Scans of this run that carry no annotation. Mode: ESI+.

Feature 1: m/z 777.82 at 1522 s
strong (>30%): 749.46 750.48 759.42 760.34 777.49
medium (5-30%): 650.28 660.17 662.72 664.32 673.42 688.16 719.42 731.17 732.08 733.51 741.26 747.41 748.41

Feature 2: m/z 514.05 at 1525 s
strong (>30%): 184.10 312.05 324.14 328.04 340.35 417.04 444.33 467.42 485.36 495.03 495.84
medium (5-30%): 298.15 328.92 367.28 387.81 445.57 449.23 457.17

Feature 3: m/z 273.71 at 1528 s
strong (>30%): 144.05 170.38 187.43 227.87 228.94 231.84 240.61 245.12 246.36 251.03 255.20 256.36 259.10 267.24
medium (5-30%): 156.19 249.51 258.15 261.49

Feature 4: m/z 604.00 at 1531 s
strong (>30%): 354.71 432.50 468.01 557.83 585.89 599.33
medium (5-30%): 320.06 353.03 383.99 418.84 474.58 483.53 490.10 495.47 504.28 538.07 568.20 604.37

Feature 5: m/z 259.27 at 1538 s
strong (>30%): 259.14
medium (5-30%): 181.07
weak (<5%): 90.93 171.23 182.20 203.02 227.23 241.17

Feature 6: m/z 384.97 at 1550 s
strong (>30%): 349.36 366.27 367.29 385.33
medium (5-30%): 158.94 213.03 225.24 238.98 280.49 288.95 308.30 316.19 339.39 355.96 356.67 357.71 360.32 361.17

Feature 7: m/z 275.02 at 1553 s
strong (>30%): 257.01
medium (5-30%): 184.90 251.72 256.10 275.36
weak (<5%): 147.15 148.68 172.18 186.09 188.69 215.16 229.29 233.89 243.20 244.75 247.13

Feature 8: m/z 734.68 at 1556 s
strong (>30%): 391.19 471.33 658.94 705.38 716.22 717.01
medium (5-30%): 367.80 425.14 446.32 478.37 481.76 494.12 570.14 618.11 677.20 688.21 706.17 734.41

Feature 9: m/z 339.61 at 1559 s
strong (>30%): 182.71 253.16 255.97 269.26 292.90 311.01 321.33 322.18 331.15 339.27
medium (5-30%): 241.11 253.91 254.99 293.97 296.92 310.26 320.64 323.80

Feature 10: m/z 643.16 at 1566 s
strong (>30%): 262.04 300.99 423.03 476.40 513.81 523.92 584.64 615.31 626.72 643.51
medium (5-30%): 223.57 359.07 398.65 441.09 488.43 568.45 607.08 625.32

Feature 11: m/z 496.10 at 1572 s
strong (>30%): 254.99 320.94 348.30 374.93 379.20 394.44 408.95 411.82 435.95 450.14 452.11 453.26 454.40 460.05 467.08 477.16 478.25 496.13

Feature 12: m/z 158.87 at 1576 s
strong (>30%): 128.98 130.62 146.64
medium (5-30%): 71.00 72.12 88.80 96.88 106.70 110.98 114.80 117.90 124.69 135.80 140.96 147.73 152.63 153.81
weak (<5%): 116.96

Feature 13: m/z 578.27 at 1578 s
strong (>30%): 309.05 425.62 434.43 452.74 492.85 520.70 532.31 534.85 536.07 542.17 545.18 558.89 559.74
medium (5-30%): 211.76 340.86 384.66 528.63 551.01

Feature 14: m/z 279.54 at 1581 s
strong (>30%): 149.10 204.78 279.22
medium (5-30%): 182.52 191.12 204.02 220.73 222.82 224.27 233.18 239.12 251.14 252.17 255.22 261.21 262.06 263.45 274.77

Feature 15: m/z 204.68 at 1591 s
strong (>30%): 93.88 122.26 133.97 148.87 163.11 177.10 186.23 188.86
medium (5-30%): 119.87 123.09 132.74 157.91 160.02 176.11 182.22 189.97 194.75 196.66

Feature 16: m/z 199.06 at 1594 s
strong (>30%): 170.08 180.96 181.96
medium (5-30%): 81.26 99.50 120.86 127.05 146.09 154.53 157.13 162.98 171.00 179.41 180.01 183.20 185.94 193.96 198.79

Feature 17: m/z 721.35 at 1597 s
strong (>30%): 636.44 703.23
medium (5-30%): 260.96 292.73 377.17 446.81 491.63 537.95 539.95 562.24 579.36 641.69 663.18 679.83 684.23 689.55 693.00 704.08

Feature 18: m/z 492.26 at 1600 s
strong (>30%): 464.26 473.29 474.06 492.09
medium (5-30%): 207.13 213.23 325.66 348.82 370.88 372.47 379.63 405.86 446.19 447.65 456.10 459.49 463.25 474.92

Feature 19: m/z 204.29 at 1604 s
strong (>30%): 176.85 186.07 204.14
medium (5-30%): 84.33 93.91 120.18 131.81 133.86 138.00 148.03 149.29 162.13 162.98 176.00 182.03 186.79 189.85 194.73

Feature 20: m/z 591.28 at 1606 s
strong (>30%): 563.27 591.34
medium (5-30%): 317.11 323.06 362.70 427.04 488.90 493.17 507.16 523.94 533.26 548.67 560.95 564.33 572.93 574.28
weak (<5%): 475.00 522.24

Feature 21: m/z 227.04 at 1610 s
strong (>30%): 85.98 181.09 199.05 209.13
medium (5-30%): 127.03 134.77 135.98 151.95 152.93 154.08 158.81 162.98 180.44 182.98 198.15 210.05 225.42 227.22

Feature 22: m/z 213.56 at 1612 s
strong (>30%): 157.75
medium (5-30%): 71.85 140.86 156.61 181.10 185.19 194.96 195.97 198.46
weak (<5%): 109.93 126.00 135.04 143.23 149.06 158.98 167.97 184.38 185.81

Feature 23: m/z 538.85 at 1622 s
strong (>30%): 520.10 536.35 537.18 538.73
medium (5-30%): 273.67 330.98 358.38 396.14 426.12 450.16 473.75 502.19 517.69 518.63 521.09 526.22 533.78 535.30

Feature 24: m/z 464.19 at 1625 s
strong (>30%): 321.25 339.16
medium (5-30%): 198.98 202.87 211.31 256.82 276.13 283.06 287.99 301.91 311.38 314.12 327.85 356.14 368.17 382.07 446.30 464.44

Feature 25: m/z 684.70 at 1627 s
strong (>30%): 216.02 251.22 327.91 396.36 499.44 516.83 517.55 548.60 555.98 577.30 597.30 619.51 622.46 624.17 640.00 652.44 666.36 684.41

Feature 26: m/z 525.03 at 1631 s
strong (>30%): 506.10 507.28
medium (5-30%): 259.25 270.89 278.54 350.20 352.12 381.41 384.11 390.24 402.90 450.57 453.20 466.35 467.09 469.18 509.27 525.28

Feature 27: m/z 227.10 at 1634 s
strong (>30%): 213.07
medium (5-30%): 85.93 158.72 180.87 181.96 185.11 198.40 199.14 209.08 212.47 227.25
weak (<5%): 99.97 153.08 170.84 183.06 195.39 208.02 210.09

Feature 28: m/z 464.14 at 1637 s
strong (>30%): 321.13 338.63 339.27
medium (5-30%): 161.16 215.14 224.87 229.15 243.20 274.16 301.88 314.06 328.07 330.17 342.07 354.21 356.15 368.00 382.12

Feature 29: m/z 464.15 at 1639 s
strong (>30%): 321.19 339.14
medium (5-30%): 229.22 243.18 283.15 301.72 327.85 354.08 382.11
weak (<5%): 198.96 215.02 239.01 257.09 311.16 341.90 368.05 435.53 446.16

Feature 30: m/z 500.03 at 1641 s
strong (>30%): 464.18 482.06
medium (5-30%): 463.54 481.12
weak (<5%): 278.89 297.02 312.98 324.93 338.75 357.02 359.22 364.25 367.84 390.43 427.95 490.08 498.18 500.27

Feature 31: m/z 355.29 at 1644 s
strong (>30%): 158.97 213.09 226.98 241.13 245.00 319.19 337.15
medium (5-30%): 144.99 185.12 186.99 199.17 206.90 222.98 237.39 254.65 259.00 273.09 294.99

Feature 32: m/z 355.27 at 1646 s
strong (>30%): 145.06 187.07 199.19 213.16 227.14 240.95 255.14 319.13 337.32
medium (5-30%): 133.16 146.89 173.06 201.07 207.01 208.85 245.02 295.01 336.67

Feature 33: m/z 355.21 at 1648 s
strong (>30%): 213.10 227.06 319.19 337.17
medium (5-30%): 145.02 159.18 188.84 199.17 214.93 225.02 241.03 245.11 254.81 263.29 273.10 277.11 285.00 309.39

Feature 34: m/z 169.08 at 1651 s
strong (>30%): 84.99 91.69 92.88 98.88 112.01 113.21 127.86 140.90 150.74 153.23 154.95 156.10 163.85 167.34
medium (5-30%): 111.09 139.42 145.90 149.90

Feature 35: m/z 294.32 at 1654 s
strong (>30%): 120.16 266.94 294.21
medium (5-30%): 191.10 212.28 221.22 226.92 238.39 250.02 251.32 266.15 275.31 276.25 277.09 278.14
weak (<5%): 234.08 240.05 255.79

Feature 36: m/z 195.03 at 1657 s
strong (>30%): 135.04 138.06
medium (5-30%): 57.94 121.03 134.27 137.38 139.04 152.10 152.88 166.61 167.92 171.73 175.79 177.08 180.18 181.18 182.75 195.10

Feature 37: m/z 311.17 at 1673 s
strong (>30%): 202.93 227.84 264.56 266.19 291.97 293.42 294.98
medium (5-30%): 263.93 281.82 283.00
weak (<5%): 269.08

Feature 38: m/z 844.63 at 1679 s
strong (>30%): 812.16 816.10 826.26 844.31
medium (5-30%): 482.23 494.23 524.13 530.03 600.99 642.02 665.17 716.05 725.26 770.98 775.98 785.47 825.35 827.13

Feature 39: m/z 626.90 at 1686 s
strong (>30%): 358.23 382.18 413.97 423.98 490.72 514.49 543.26 570.48 599.57 608.27 609.27
medium (5-30%): 439.18 481.13 534.18 541.80 551.04 589.90 598.64

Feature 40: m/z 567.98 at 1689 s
strong (>30%): 251.99 339.95 361.46 501.28 505.44 508.12 510.34 520.48 523.10 525.66 549.24 551.63
medium (5-30%): 298.44 321.73 336.09 473.77 488.16 524.26

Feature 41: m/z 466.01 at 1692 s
strong (>30%): 355.25 373.11 448.15
medium (5-30%): 184.96 227.55 237.08 280.73 323.26 331.08 336.03 380.25 412.09 419.96 421.62 423.24 430.09 436.80 465.91

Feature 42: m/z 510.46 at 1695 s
strong (>30%): 466.02 483.87 492.38 493.29
medium (5-30%): 327.03 447.93 453.12 462.11 463.75 465.11 467.08 475.11 480.09 481.62 484.96 491.72 510.37
weak (<5%): 410.21

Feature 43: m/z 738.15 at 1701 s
strong (>30%): 693.46 702.27 719.40
medium (5-30%): 269.05 428.88 481.04 556.03 563.42 566.25 576.32 606.47 649.06 670.21 678.35 679.05 694.61 709.70 714.08

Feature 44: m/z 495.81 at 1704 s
strong (>30%): 221.98 336.49 350.98 360.15 364.48 371.13 386.90 394.29 435.48 449.77 452.48 462.70 463.35 465.60 467.08 468.25 477.53 478.22

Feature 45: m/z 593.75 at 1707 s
strong (>30%): 344.79 370.98 479.13 551.96 560.17 593.40
medium (5-30%): 296.70 322.02 416.50 422.06 506.79 534.52 541.14 549.44 557.06 562.90 565.39 576.11

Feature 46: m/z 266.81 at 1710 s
strong (>30%): 242.94 248.07 250.58 267.21
medium (5-30%): 80.82 119.92 157.09 185.09 194.22 209.14 224.12 228.94 229.73 237.97 239.11 243.75 248.86 253.20

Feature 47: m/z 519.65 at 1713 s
strong (>30%): 281.79 358.11 419.15 433.75 435.39 461.15 462.06 463.00 500.79 501.60 502.37 519.39
medium (5-30%): 399.19 401.08 405.91 411.63 458.72 483.43

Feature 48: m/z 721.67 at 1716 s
strong (>30%): 462.26 483.33 593.13 625.52 674.89 678.11 686.24 689.04 703.20 721.33
medium (5-30%): 466.66 481.13 486.96 515.98 574.96 644.04 658.38 663.17

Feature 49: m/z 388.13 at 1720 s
strong (>30%): 270.48 302.47 333.03 351.12 369.08 370.13 371.24 388.22
medium (5-30%): 249.13 258.88 274.78 289.39 315.15 327.96 335.27 359.80 364.15 372.36

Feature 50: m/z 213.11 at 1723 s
strong (>30%): 185.15 213.10
medium (5-30%): 156.93 168.11 171.18 184.19 186.03 194.84
weak (<5%): 93.65 114.93 118.13 125.48 145.97 157.95 159.06 170.25 183.47 211.22

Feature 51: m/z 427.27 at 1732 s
strong (>30%): 243.06
medium (5-30%): 184.87 217.20 324.28 333.37 334.17 350.90 358.48 393.40 427.23
weak (<5%): 242.44 261.79 264.20 288.90 299.02 383.17 398.98 409.07

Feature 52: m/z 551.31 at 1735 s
strong (>30%): 188.89 237.76 296.28 300.28 327.52 367.31 414.15 423.35 439.01 455.43 467.05 482.29 490.40 492.06 506.17 533.12 534.10 549.71

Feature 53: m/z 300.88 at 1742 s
strong (>30%): 158.80 223.55 240.16 244.79 282.05 283.01
medium (5-30%): 130.03 168.84 188.98 238.03 241.17 252.71 254.06 272.57 274.81 276.17 283.63 285.98

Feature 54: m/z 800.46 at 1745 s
strong (>30%): 500.13 511.12 517.32 524.34 580.30 601.08 637.44 652.06 664.17 701.41 714.54 720.03 757.43 769.57 772.89 781.03 782.11 800.59

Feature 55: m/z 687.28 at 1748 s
strong (>30%): 503.09 603.74 618.81 643.26 644.17 668.93
medium (5-30%): 369.02 378.38 464.01 490.72 520.35 547.22 549.60 559.25 601.24 642.51 669.81 687.33

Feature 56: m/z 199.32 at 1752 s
strong (>30%): 157.87 180.75
medium (5-30%): 68.75 84.96 96.73 112.68 124.95 131.21 152.87 154.02 154.76 156.81 163.06 167.00 171.04 179.03 181.93 184.77

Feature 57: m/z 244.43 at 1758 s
strong (>30%): 120.13 216.15 217.09 226.08 244.29
medium (5-30%): 70.07 174.31 175.37 188.18 199.31 202.68 208.95 211.84 214.00 227.07 228.09 229.82 240.08

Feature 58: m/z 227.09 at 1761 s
strong (>30%): 85.97 181.02 199.05 208.99
medium (5-30%): 100.00 112.67 143.15 153.03 158.76 169.07 170.85 182.05 183.14 185.00 191.10 208.10 210.03 227.29

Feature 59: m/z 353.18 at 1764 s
strong (>30%): 271.07 317.21 335.19
medium (5-30%): 235.12 244.98 253.10 285.12 297.09
weak (<5%): 157.24 158.83 185.10 209.21 242.89 252.31 311.00 323.09 334.22 353.27

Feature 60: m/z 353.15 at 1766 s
strong (>30%): 271.05 317.22 335.14
medium (5-30%): 235.10 253.02 285.07
weak (<5%): 131.16 181.20 209.25 222.97 224.97 243.30 244.96 283.16 296.57 307.34 311.13 332.79

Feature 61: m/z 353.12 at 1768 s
strong (>30%): 271.10 317.25 335.14
medium (5-30%): 235.06 253.00 270.41 285.14
weak (<5%): 169.16 210.90 224.98 227.08 239.05 245.05 251.16 262.49 284.47 297.10 307.27

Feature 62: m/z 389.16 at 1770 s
strong (>30%): 335.17 353.12 371.12
medium (5-30%): 270.96 317.06 334.44 352.47
weak (<5%): 244.38 253.06 292.89 307.16 311.13 325.14 370.43

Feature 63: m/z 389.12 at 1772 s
strong (>30%): 335.18 353.07 371.10
medium (5-30%): 252.94 270.99
weak (<5%): 183.25 225.02 231.13 234.99 245.04 292.76 317.26 388.83

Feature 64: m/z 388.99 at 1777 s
strong (>30%): 335.06 353.13 371.15
medium (5-30%): 253.01 271.04 284.99 317.17
weak (<5%): 211.18 235.35 263.34 269.15 311.01 328.08 334.04 370.41 372.22

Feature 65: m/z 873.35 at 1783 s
strong (>30%): 560.03 584.01 623.89 629.32 706.22 728.87 744.06 816.47 837.05 845.16
medium (5-30%): 410.92 466.89 572.73 716.46 755.55 804.03 826.88 851.52

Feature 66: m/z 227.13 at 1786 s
strong (>30%): 85.93 180.98 199.08 209.07 227.11
medium (5-30%): 100.04 136.00 142.91 152.93 157.21 158.61 168.95 171.06 185.05 208.46 210.11 215.00 220.60

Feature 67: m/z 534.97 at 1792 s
strong (>30%): 433.10 452.21
medium (5-30%): 263.06 294.85 378.43 440.65 451.49 462.87 474.93 476.07 477.10 493.13 509.34 511.36 515.89 517.12 518.32 535.37

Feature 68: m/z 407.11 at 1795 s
strong (>30%): 353.18 371.21 389.03
medium (5-30%): 370.59 388.33
weak (<5%): 186.81 242.91 245.08 271.26 307.27 325.11 334.83

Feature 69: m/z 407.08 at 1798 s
strong (>30%): 353.12 371.11 389.02
weak (<5%): 221.64 243.13 271.16 285.11 307.26 334.28 335.21 341.94 357.35 369.70 389.93

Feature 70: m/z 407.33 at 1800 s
strong (>30%): 353.12 371.11 389.03
medium (5-30%): 388.41
weak (<5%): 243.18 243.92 244.63 307.07 325.19 335.10 351.85 370.37 391.38 407.24

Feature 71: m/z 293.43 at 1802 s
strong (>30%): 207.16 265.17 275.22 293.24
medium (5-30%): 136.71 190.65 194.76 205.88 208.03 236.69 248.80 258.36 264.37 265.99 268.76 276.00 278.28 279.05

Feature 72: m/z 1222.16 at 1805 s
strong (>30%): 990.33 1089.48 1090.14
medium (5-30%): 543.33 746.06 765.92 767.34 845.77 866.29 878.00 879.12 978.34 979.18 989.66 1090.92 1150.36 1212.49 1221.96

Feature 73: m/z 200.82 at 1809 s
strong (>30%): 128.84 158.92 182.96
medium (5-30%): 72.07 100.01 111.00 115.94 128.03 146.80 152.94 158.05 162.69 170.02 172.95 176.18 176.89 186.23 193.20

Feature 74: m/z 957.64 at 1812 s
strong (>30%): 685.06 856.30 881.13 883.07 938.46
medium (5-30%): 467.12 583.06 592.38 606.18 716.79 746.07 747.52 866.96 889.70 897.60 906.53 955.66 957.68

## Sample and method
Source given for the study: lichen-associated bacterial communities
Mass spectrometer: Ion trap LC/MS Thermo
Preparation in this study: Bacterial extracts analysed by LC-MS on a Thermo ion trap instrument in positive ionisation mode.
Method: positive mode, ion trap LC-MS
Project: lichen-associated bacterial communities extracts positive mode
